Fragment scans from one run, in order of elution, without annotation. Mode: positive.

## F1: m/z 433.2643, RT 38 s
# mass;RA
105.070;1
107.085;2
119.085;29
120.089;17
129.054;2
135.080;12
136.083;7
147.065;1
281.138;4
282.141;6
296.122;1
388.183;5
398.203;2
415.211;2
416.215;100

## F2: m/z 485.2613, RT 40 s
# mass;RA
69.045;2
71.062;34
99.092;1
105.074;1
301.137;1
416.215;1
425.133;7
456.251;1
485.262;100

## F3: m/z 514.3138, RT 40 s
# mass;RA
55.059;1
83.088;1
100.114;13
119.086;5
135.080;2
281.139;1
415.217;11
454.178;2
497.237;1
512.695;1
514.318;100

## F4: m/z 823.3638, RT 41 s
# mass;RA
409.160;31
437.195;100
823.361;36

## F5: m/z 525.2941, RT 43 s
# mass;RA
59.064;1
109.077;1
110.084;1
111.059;1
111.091;80
119.088;2
139.125;1
272.936;1
301.143;22
302.147;3
307.174;2
404.949;6
464.960;2
525.296;100

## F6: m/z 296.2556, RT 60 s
# mass;RA
121.028;2
149.023;100
205.085;21
279.159;24
296.255;9

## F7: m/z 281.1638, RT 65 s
# mass;RA
57.071;2
94.035;2
98.978;1
121.025;3
122.031;3
123.034;2
127.090;2
149.022;55
150.025;80
151.027;100
161.009;3
198.124;2
205.089;6
206.090;10
207.094;19
220.975;2
236.936;3
281.166;36

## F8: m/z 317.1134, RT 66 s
# mass;RA
59.062;3
98.975;13
113.074;7
138.146;3
196.952;3
196.979;4
214.956;8
216.952;4
256.964;100
257.968;5
274.983;5
275.151;3
281.242;4
282.249;8
299.142;4
299.272;3
300.260;7
317.117;56

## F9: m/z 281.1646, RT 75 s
# mass;RA
84.080;3
104.988;2
113.063;2
121.030;6
122.028;3
122.039;2
123.032;3
149.024;63
150.027;94
151.027;100
159.003;3
205.081;6
206.068;1
206.089;11
207.091;27
207.113;1
264.128;2
281.163;55

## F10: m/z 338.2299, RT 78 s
# mass;RA
59.063;100
60.067;24
60.083;25
84.079;3
101.060;3
126.096;2
149.020;4
201.051;3
211.900;2
214.955;2
216.957;2
217.958;2
236.935;2
246.186;3
279.149;2
280.104;8
296.964;5
321.218;3

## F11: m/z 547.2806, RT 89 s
# mass;RA
59.063;11
133.085;2
165.093;2
247.208;1
248.207;1
291.236;2
292.232;4
336.260;1
403.232;1
404.237;4
486.347;1
487.018;1
487.052;1
487.124;1
529.386;1
530.255;1
530.377;22
547.281;100

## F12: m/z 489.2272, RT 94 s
# mass;RA
59.062;2
105.070;16
111.041;1
119.048;5
249.110;3
295.191;3
301.140;2
301.151;1
369.159;3
369.172;3
383.145;6
429.249;8
472.255;1
489.228;100

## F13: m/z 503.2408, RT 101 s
# mass;RA
105.069;10
119.085;16
133.064;4
221.134;6
249.110;4
256.965;3
263.124;5
301.148;5
323.225;6
338.967;9
369.171;4
383.154;8
383.183;5
383.267;4
420.970;8
442.950;4
486.344;13
503.246;100

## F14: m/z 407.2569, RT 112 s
# mass;RA
57.072;2
59.063;2
87.056;3
98.986;1
109.104;1
123.121;1
129.051;1
129.103;11
155.009;25
253.253;5
301.138;5
338.957;1
346.964;2
407.253;100

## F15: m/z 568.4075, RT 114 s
# mass;RA
104.107;2
184.073;11
492.344;7
510.356;100
568.409;14

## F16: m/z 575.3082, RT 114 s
# mass;RA
59.063;6
149.024;11
150.029;4
205.086;8
206.089;5
279.160;16
280.165;19
297.253;3
473.269;3
515.301;1
533.324;1
555.332;2
575.308;100

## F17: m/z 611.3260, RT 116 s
# mass;RA
104.104;12
184.078;15
192.954;3
445.212;4
473.262;12
510.355;100
511.341;4
511.370;19
527.191;7
527.213;13
532.324;11
549.300;28
549.336;11
551.308;6
551.327;6
551.350;6
581.315;10
581.337;2

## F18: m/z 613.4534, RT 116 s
# mass;RA
104.108;10
301.137;5
335.121;10
335.139;5
510.353;2
511.365;7
512.384;3
532.330;8
533.340;1
537.358;1
551.305;1
551.325;1
553.285;1
583.261;1
591.181;1
613.452;100

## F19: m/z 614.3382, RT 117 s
# mass;RA
104.106;4
146.982;1
327.298;3
336.131;2
415.249;2
429.240;1
451.221;24
473.265;40
510.375;1
511.227;3
532.338;100
552.327;1
554.313;13
597.483;2
612.382;2
614.336;97

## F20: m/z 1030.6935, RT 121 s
# mass;RA
104.107;1
473.264;1
510.352;8
524.373;1
532.337;6
1019.699;36
1020.705;1
1027.387;1
1030.684;100

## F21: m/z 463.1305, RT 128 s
# mass;RA
207.032;39
223.063;70
266.999;26
281.051;100
297.081;53
298.929;10
301.140;13
341.014;22
342.021;17
355.066;31
358.948;12
371.104;47
380.956;10
430.089;24
445.220;11
446.113;23
446.144;11
463.128;24

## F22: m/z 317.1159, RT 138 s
# mass;RA
59.064;3
84.086;1
88.113;4
96.085;1
98.969;1
98.976;3
102.089;2
110.104;2
196.921;2
214.958;1
256.962;73
257.975;3
264.235;1
275.186;1
282.248;4
300.181;2
300.227;3
317.117;100

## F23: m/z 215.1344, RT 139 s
# mass;RA
71.942;5
89.037;9
89.042;4
113.036;6
113.949;88
127.088;4
131.082;25
154.976;100
154.997;19
156.089;5
173.096;8
173.129;75
173.968;2
174.011;12
180.065;10
181.122;3
198.128;20
215.137;76

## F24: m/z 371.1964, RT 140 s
# mass;RA
57.075;1
59.063;61
128.955;4
129.053;8
129.062;3
147.068;2
164.954;3
166.951;12
259.188;3
268.981;15
371.196;100

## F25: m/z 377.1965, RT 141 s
# mass;RA
59.063;1
98.976;5
99.098;1
154.936;1
160.993;2
197.083;2
214.956;1
217.052;9
234.897;1
235.055;2
247.904;1
256.965;100
261.041;19
295.192;18
316.895;5
317.029;7
336.224;3
377.193;25

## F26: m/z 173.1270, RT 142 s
# mass;RA
54.940;3
71.944;7
77.035;2
113.951;100
131.081;19
154.977;93
158.091;17

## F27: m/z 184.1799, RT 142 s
# mass;RA
59.061;13
82.998;100
101.009;53
101.109;48
111.005;7
121.026;7
124.024;74
125.104;11
142.047;16
142.984;26
143.053;75
165.972;21
184.178;83

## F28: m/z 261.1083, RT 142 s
# mass;RA
88.112;5
98.976;100
99.979;45
137.096;13
140.002;57
141.004;20
158.997;57
159.036;34
159.996;51
160.038;20
200.020;19
201.022;25
201.058;34
201.074;11
220.027;8
220.069;16
226.160;4
243.118;4

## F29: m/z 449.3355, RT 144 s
# mass;RA
59.065;33
88.116;4
171.152;3
221.014;4
328.895;1
404.979;1
449.336;100

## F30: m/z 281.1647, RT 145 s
# mass;RA
93.033;1
94.035;1
98.977;3
121.029;4
122.032;4
123.033;1
149.023;51
150.026;82
151.028;100
160.997;2
197.102;1
198.152;2
203.045;2
205.082;5
206.089;10
207.091;23
236.932;2
281.164;33

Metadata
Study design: Huh-7 (HuH-7 Lok) hepatoma cells with stable overexpression or shRNA knockdown of NAFLD-associated genes (GCKR, PPP1R3B, TM6SF2) were lipid-starved and loaded with oleic acid. Untargeted lipidomics compares each modified line with its vector or non-targeting control.
Material: lipid standard mixture
Method: positive mode QTOF lipidomics
Run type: standard
Dataset: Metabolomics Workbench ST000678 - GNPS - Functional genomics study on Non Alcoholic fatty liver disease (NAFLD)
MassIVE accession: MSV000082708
